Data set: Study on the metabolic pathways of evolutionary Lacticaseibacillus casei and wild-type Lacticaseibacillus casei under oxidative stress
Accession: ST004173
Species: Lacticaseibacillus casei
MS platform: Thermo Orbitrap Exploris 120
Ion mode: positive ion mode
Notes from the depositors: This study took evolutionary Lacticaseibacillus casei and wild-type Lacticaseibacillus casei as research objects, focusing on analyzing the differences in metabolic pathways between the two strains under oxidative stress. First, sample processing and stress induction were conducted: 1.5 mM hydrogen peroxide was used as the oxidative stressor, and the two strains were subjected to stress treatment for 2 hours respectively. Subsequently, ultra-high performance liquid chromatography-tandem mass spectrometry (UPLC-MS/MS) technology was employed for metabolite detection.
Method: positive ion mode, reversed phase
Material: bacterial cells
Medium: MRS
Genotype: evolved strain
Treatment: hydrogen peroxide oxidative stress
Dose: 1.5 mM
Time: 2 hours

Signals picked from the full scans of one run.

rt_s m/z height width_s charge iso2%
82 89.5067 3.7e7 6 - -
82 86.0964 2.4e7 4 - -
84 317.1820 1.8e7 3 1 2
86 89.5067 3.6e7 1 - -
89 189.1233 3.0e7 3 1 -
89 251.1502 2.9e7 4 1 1
91 89.5067 3.6e7 3 - -
91 278.6636 1.7e7 6 2 -
92 239.1026 2.2e7 3 1 -
93 88.0757 4.2e7 1 - -
94 88.0757 5.3e7 2 1 -
94 89.5068 3.7e7 3 - -
94 132.1019 2.6e7 15 - -
94 246.1448 3.4e7 3 1 1
99 89.5067 3.7e7 6 - -
99 199.1077 3.1e7 4 1 1
102 217.1546 3.9e7 3 1 1
103 215.1390 1.6e7 29 - -
104 89.5067 3.6e7 3 - -
105 89.5068 3.3e7 1 - -
106 89.5067 3.8e7 2 - -
107 89.5067 3.8e7 4 - -
112 89.5067 3.9e7 4 - -
113 183.6104 3.1e7 12 - -
114 89.5067 3.7e7 1 - -
114 211.1076 3.0e7 4 1 1
116 89.5068 3.8e7 1 - -
116 89.5067 3.9e7 5 - -
118 100.0757 2.5e7 25 - -
118 279.1338 1.6e7 3 1 -
120 100.0756 5.5e7 4 1 -
120 328.1390 7.0e7 9 1 2
121 245.0953 1.9e7 4 1 -
121 120.0807 2.4e8 2 1 -
121 431.2245 2.0e7 3 1 4
121 272.1603 1.7e7 10 1 -
122 166.0861 2.2e9 4 1 -
122 121.0841 2.1e7 4 - -
123 169.0970 2.3e7 4 1 -
125 89.5067 2.9e7 3 - -
126 89.5067 3.9e7 1 - -
127 98.5120 1.6e7 5 - -
130 221.0920 3.8e7 5 1 1
133 89.5067 4.1e7 3 - -
133 98.5120 1.6e7 5 - -
134 89.5067 4.0e7 3 - -
138 89.5067 3.7e7 1 - -
139 89.5067 3.7e7 1 - -
144 189.1233 6.1e7 3 1 -
146 260.1604 1.8e7 4 1 1
148 89.5067 3.7e7 5 - -
148 344.1816 2.5e7 4 1 2
150 227.1026 2.0e7 5 1 1
153 89.5068 3.1e7 6 - -
154 343.1976 3.1e7 5 1 2
159 195.1227 4.1e7 4 1 1
159 240.1805 2.6e7 4 1 -
161 89.5067 2.9e7 9 - -
164 418.7222 3.6e7 4 2 -
165 411.2169 2.0e7 4 2 -
165 189.1233 1.2e8 3 1 1
168 242.1863 3.4e7 2 1 -
169 390.2118 5.4e7 2 2 -
169 359.1926 4.9e7 5 - -
169 229.1547 4.7e7 3 1 -
170 322.6719 1.7e7 2 2 -
170 351.1826 6.4e7 2 2 -
170 332.1818 2.4e7 2 1 -
170 483.7359 1.6e7 3 2 -
171 327.1902 2.2e7 2 2 -
171 247.1289 1.7e7 2 1 -
172 276.1707 1.9e7 2 1 -
172 629.2896 1.8e7 2 1 11
173 718.8243 9.6e7 2 2 -
173 331.1977 5.1e7 2 1 2
173 690.3134 2.0e7 2 2 -
174 446.7354 5.9e7 2 2 -
174 589.7940 2.7e7 3 2 -
174 532.2680 2.2e7 2 2 -
174 471.2564 2.0e7 2 1 -
174 279.1339 4.0e7 2 1 -
174 371.2290 1.7e7 2 1 -
174 446.2246 2.6e7 2 - -
174 586.2704 1.7e7 2 2 -
175 263.6345 7.7e7 2 2 -
175 254.6293 4.6e7 2 2 -
175 292.6736 4.2e7 3 2 -
175 362.7087 7.5e7 2 2 -
175 547.7651 2.9e7 2 2 -
175 414.2348 9.4e7 2 1 3
176 582.3249 2.3e7 2 1 -
176 434.1959 1.6e7 2 2 -
177 666.8314 5.5e7 2 2 -
177 344.1817 5.7e7 2 1 16
177 345.6871 2.1e7 2 2 -
177 246.1449 1.7e7 2 1 -
178 231.1703 1.3e8 2 1 1
178 405.6852 1.6e7 2 2 -
178 561.7622 3.0e7 3 2 -
178 340.1798 5.2e7 2 2 -
178 247.1289 2.6e7 2 1 -
178 581.8023 1.6e7 3 2 -
179 328.1925 2.1e7 2 2 -
179 430.2299 1.6e7 3 1 -
180 442.2662 2.4e7 3 1 4
180 739.3586 1.6e7 2 3 -
180 553.2913 2.1e8 2 2 -
180 243.1829 2.5e7 2 2 -
180 552.2304 2.4e7 2 1 -
180 775.3668 1.6e7 2 2 -
180 270.1925 3.1e7 2 1 -
180 317.6635 2.7e7 3 1 -
180 675.2837 2.2e7 2 1 7
180 576.3019 2.0e7 2 2 -
180 384.5369 2.0e7 2 3 -
181 102.0914 1.6e7 2 - -
181 400.2193 2.6e7 3 2 -
181 471.2565 2.4e7 2 1 29
182 392.2217 1.5e8 2 2 -
182 309.6660 1.3e8 2 2 -
182 529.2620 2.3e7 2 1 -
182 602.2784 1.7e7 3 - -
182 229.1546 1.7e8 3 1 1
182 488.2353 1.5e8 2 1 4
182 444.2454 3.9e7 3 1 4
182 577.7849 3.8e7 2 2 -
183 427.2300 9.6e7 2 2 -
183 274.1761 4.6e7 2 1 -
183 343.1976 2.3e7 3 1 -
184 428.2504 3.2e7 2 1 -
184 376.1717 3.0e7 2 1 -
184 545.2934 1.9e7 2 1 7
184 318.1661 1.7e7 2 1 -
185 393.1771 1.7e7 3 1 -
185 414.2349 2.6e7 4 1 -
185 243.1829 6.3e7 2 2 -
185 764.3561 4.8e7 2 2 -
185 539.2652 1.9e7 3 3 -
185 231.1703 3.1e7 2 1 -
185 531.2778 2.3e7 2 1 4
185 304.1504 1.6e7 2 1 -
186 102.0914 3.3e7 2 1 -
186 357.2134 2.8e7 2 1 -
186 239.1489 7.9e7 2 1 1
186 284.2068 4.2e7 2 1 -
186 247.1289 2.0e7 2 1 -
186 256.1755 1.8e7 2 - -
187 430.2298 4.0e7 2 1 -
187 497.2722 2.7e7 2 1 4
187 556.3093 4.2e7 2 1 6
187 223.1077 5.8e7 2 1 -
187 256.8504 2.3e7 2 3 -
187 460.2405 1.9e7 2 1 -
187 221.1698 1.7e7 2 2 -
188 286.1762 4.7e7 3 1 -
188 229.1184 2.3e7 2 1 -
189 205.0970 8.1e8 2 1 1
189 188.0706 6.5e8 2 1 -
190 200.0472 1.4e9 2 1 33
190 154.0418 7.2e7 2 1 31
190 382.6860 5.9e7 3 2 -
190 843.3920 2.0e7 3 2 -
190 575.2804 2.9e7 3 2 -
190 411.2602 3.2e7 3 1 4
191 522.2197 6.0e7 2 1 5
191 256.8504 3.3e7 2 3 -
192 527.2827 2.6e7 2 1 5
192 491.2174 6.4e7 2 1 4
192 508.2518 3.1e7 2 1 5
192 441.7378 2.7e7 2 2 -
193 535.2514 2.4e7 2 1 6
193 544.7725 7.2e7 3 2 -
193 542.7913 2.7e7 3 2 -
193 655.3417 1.9e7 4 1 8
194 581.8148 5.7e7 2 2 -
194 390.6837 2.4e7 2 2 -
194 464.2142 2.2e7 2 1 -
194 371.2291 1.6e7 2 1 -
194 504.2619 4.5e7 2 2 -
194 357.2134 1.6e7 3 1 -
194 511.2879 1.5e7 2 1 -
195 477.2380 1.7e7 2 1 -
195 286.1762 1.7e7 4 1 -
195 300.2017 6.8e7 2 1 -
195 283.1752 6.2e7 2 1 2
195 328.2332 4.8e7 2 1 2
196 560.2931 2.7e7 2 1 18
196 829.7424 3.0e7 3 3 -
196 652.2997 2.1e7 2 2 -
196 644.3256 2.0e7 2 1 8
196 606.2621 1.6e7 2 1 7
196 337.6790 6.6e7 2 2 -
196 674.3516 3.8e7 2 1 9
196 578.2856 2.9e7 2 1 11
196 640.2943 2.7e7 3 2 -
197 263.1390 4.8e7 2 1 -
197 601.2963 2.7e7 3 - -
197 705.3207 2.6e7 2 1 11
197 583.3037 3.2e7 3 3 -
197 582.3256 1.7e7 2 1 -
198 328.2231 2.3e7 4 1 -
198 612.3357 2.3e7 2 1 7
198 586.3197 1.8e7 2 1 -
199 455.2137 2.4e7 2 1 -
199 601.7922 2.0e7 4 2 -
199 288.1918 1.1e8 2 1 2
200 261.1233 5.9e7 2 1 -
200 585.2882 1.6e7 2 1 8
200 683.3727 3.2e7 2 1 -
200 197.1284 2.9e7 2 1 -
200 245.1859 1.9e7 2 1 -
200 507.2120 2.0e7 2 1 -
201 344.2278 1.1e8 2 1 3
201 327.2013 5.2e7 2 1 3
201 372.2592 4.1e7 2 1 3
201 585.3244 3.4e7 2 - -
201 205.0971 2.2e7 2 1 -
201 604.2979 4.0e7 2 1 8
201 717.8890 2.3e7 2 2 -
202 332.2180 2.0e7 3 1 -
202 742.4104 2.0e7 2 1 8
202 371.7083 2.3e7 2 2 -
202 555.3140 1.9e7 2 1 -
203 612.3354 1.9e7 2 1 -
203 724.3807 1.8e7 2 2 -
203 197.1284 8.5e7 2 1 -
203 130.1590 5.3e7 2 1 -
203 428.2489 3.5e7 2 1 -
203 316.2119 2.2e7 2 1 -
203 456.2806 1.6e7 2 1 -
204 458.2610 2.9e7 2 1 3
204 411.2225 1.9e7 2 1 -
204 300.1989 2.1e7 2 2 -
204 302.2074 1.9e7 2 1 -
204 385.2446 1.7e8 2 1 3
205 596.3403 3.7e7 2 1 7
205 388.2541 2.0e8 2 1 3
205 371.2275 6.7e7 2 1 3
205 416.2854 5.2e7 2 1 4
205 715.8313 2.3e7 2 2 -
205 245.1859 1.7e7 3 1 -
205 393.2095 1.6e7 2 1 -
206 781.8942 1.6e7 3 2 -
206 614.3509 6.1e7 2 1 7
206 846.4212 1.9e7 2 2 -
206 888.9314 1.6e7 2 2 -
206 703.3757 1.6e7 3 2 -
207 227.1389 2.1e8 2 1 1
207 472.2751 1.0e8 2 1 4
207 455.2486 3.4e7 2 1 4
207 500.3066 2.9e7 2 1 5
207 477.2306 1.7e7 2 1 -
208 326.7049 1.7e8 2 2 -
208 652.4030 8.9e7 2 1 8
208 399.2601 1.8e7 3 1 -
208 608.7776 2.5e7 3 2 -
208 695.3780 1.8e7 3 2 -
209 432.2800 3.0e8 2 1 4
209 415.2537 9.3e7 2 1 4
209 460.3115 6.6e7 2 1 4
209 437.2356 2.5e7 2 1 -
209 539.3187 7.9e7 2 1 6
210 576.3501 5.5e7 2 1 6
210 243.1338 3.6e7 2 1 -
210 261.1232 2.9e7 2 1 -
210 610.3559 2.1e7 2 1 7
210 288.6787 7.3e7 3 2 -
210 358.2435 1.9e7 2 1 -
210 516.3015 1.8e8 2 1 5
210 499.2748 6.2e7 2 1 5
210 600.7801 4.6e7 2 2 -
210 544.3330 3.6e7 2 1 6
210 521.2569 2.9e7 2 1 4
211 342.6998 4.0e7 2 2 -
211 684.3928 3.5e7 2 1 9
212 476.3063 4.1e8 2 1 5
212 459.2798 1.3e8 2 1 -
212 504.3377 7.5e7 2 1 5
212 481.2618 3.0e7 2 1 -
213 378.2002 2.4e7 2 2 -
213 755.3937 2.0e7 2 1 9
213 514.2871 2.3e7 2 1 -
213 560.3275 2.6e8 2 1 5
213 543.3010 1.0e8 2 1 6
213 588.3589 3.7e7 2 1 8
213 565.2830 3.0e7 2 1 -
213 886.4703 1.6e7 3 2 -
213 243.1338 9.6e7 2 1 1
213 402.2697 3.5e7 2 1 4
213 316.2230 2.0e7 3 1 -
214 302.2074 2.6e7 2 1 -
214 427.2913 3.6e7 2 1 4
215 520.3325 4.5e8 2 1 5
215 503.3061 1.7e8 2 1 5
215 548.3640 6.8e7 2 1 6
215 334.6842 5.0e7 2 2 -
215 525.2881 3.1e7 2 1 -
215 668.3614 3.1e7 2 1 -
215 261.1232 1.4e8 2 1 1
215 343.7027 1.8e7 2 2 -
216 604.3536 2.7e8 2 1 7
216 587.3271 1.2e8 2 1 7
216 632.3852 3.1e7 2 1 7
216 609.3091 2.8e7 2 1 -
216 446.2958 5.1e7 2 1 5
216 279.1701 3.0e7 2 1 -
216 136.0756 2.7e7 2 1 -
216 429.2693 1.8e7 2 1 -
217 419.7263 2.2e7 3 2 -
217 564.3586 5.1e8 2 1 6
217 592.3901 6.5e7 2 1 7
217 491.2864 4.9e7 2 1 5
217 569.3141 3.6e7 2 1 4
217 547.3322 2.0e8 2 1 6
217 540.3082 3.7e7 3 2 -
217 211.1440 3.1e7 2 1 -
218 648.3800 3.0e8 2 1 8
218 631.3534 1.4e8 2 1 8
218 676.4116 2.5e7 2 1 9
218 369.7051 2.2e7 2 2 -
218 344.2542 1.7e7 3 1 -
218 653.3356 2.6e7 2 1 10
218 316.1802 1.9e7 2 2 -
218 553.3342 1.5e7 3 - -
219 490.3220 5.4e7 2 1 5
219 473.2956 2.4e7 2 1 6
219 608.3849 4.1e8 2 1 7
219 591.3584 1.8e8 2 1 7
219 636.4165 4.8e7 2 1 8
219 613.3405 2.8e7 2 1 7
220 338.1933 1.2e8 2 2 -
220 675.3796 1.1e8 2 1 8
220 720.4382 1.9e7 2 1 8
220 697.3616 1.9e7 2 1 12
220 692.4061 2.4e8 2 1 8
220 346.7066 3.5e7 2 2 -
220 277.1181 2.6e7 2 1 -
220 574.3432 2.2e7 2 1 -
220 457.2642 1.7e7 3 2 -
221 326.7092 3.5e7 2 2 -
221 652.4112 3.6e8 2 1 7
221 635.3848 1.2e8 2 1 7
221 318.1959 1.2e8 2 2 -
221 680.4427 3.6e7 2 1 8
221 479.2772 3.4e7 3 2 -
221 496.2763 2.5e7 2 1 6
221 657.3668 2.4e7 2 1 7
221 72.4904 1.7e7 1 - -
221 360.2063 1.9e8 2 2 -
221 368.7196 7.7e7 2 2 -
221 534.3482 6.4e7 2 1 5
221 719.4059 5.9e7 2 1 9
221 517.3217 2.7e7 2 - -
222 736.4324 1.5e8 2 1 10
222 211.1439 1.4e8 2 1 -
222 377.2332 4.0e7 2 2 -
222 618.3693 2.1e7 2 1 -
222 501.2902 5.1e7 3 2 -
222 509.8035 2.0e7 3 2 -
222 357.2355 5.1e7 2 2 -
222 345.2206 3.8e7 2 2 -
223 696.4372 2.2e8 2 1 8
223 340.2088 1.9e8 2 2 -
223 348.7221 9.6e7 2 2 -
223 679.4108 6.4e7 2 1 9
223 724.4689 2.5e7 2 1 9
223 701.3928 1.7e7 2 1 10
223 382.2194 1.8e8 2 2 -
223 780.4583 9.7e7 2 1 10
223 763.4319 3.3e7 2 1 8
223 390.7327 9.0e7 2 2 -
223 523.3033 7.6e7 3 2 -
223 399.2460 6.3e7 2 2 -
223 578.3742 5.7e7 2 1 8
224 531.8166 3.2e7 3 2 -
224 561.3480 2.5e7 2 - -
224 662.3956 2.3e7 2 1 -
224 540.3300 2.1e7 3 2 -
224 362.2220 1.7e8 2 2 -
224 379.7076 9.6e7 2 2 -
224 758.4080 5.3e7 2 1 10
224 558.3283 4.0e7 3 1 -
224 740.4636 1.3e8 2 1 10
224 545.3164 1.0e8 3 2 -
224 370.7353 9.5e7 2 2 -
224 379.2486 6.8e7 2 2 -
224 553.8297 4.0e7 3 2 -
224 723.4371 3.2e7 2 1 8
224 807.4578 2.1e7 2 1 9
225 404.2325 1.6e8 2 2 -
225 412.7458 9.7e7 2 2 -
225 421.2591 7.6e7 2 2 -
225 824.4846 6.2e7 2 1 11
225 562.3432 3.7e7 3 2 -
225 245.1282 3.1e7 2 1 -
225 605.3745 2.2e7 2 - -
225 567.3294 1.5e8 3 2 -
225 575.8427 6.3e7 3 2 -
225 622.4005 5.4e7 2 1 8
225 636.3393 2.6e7 2 1 9
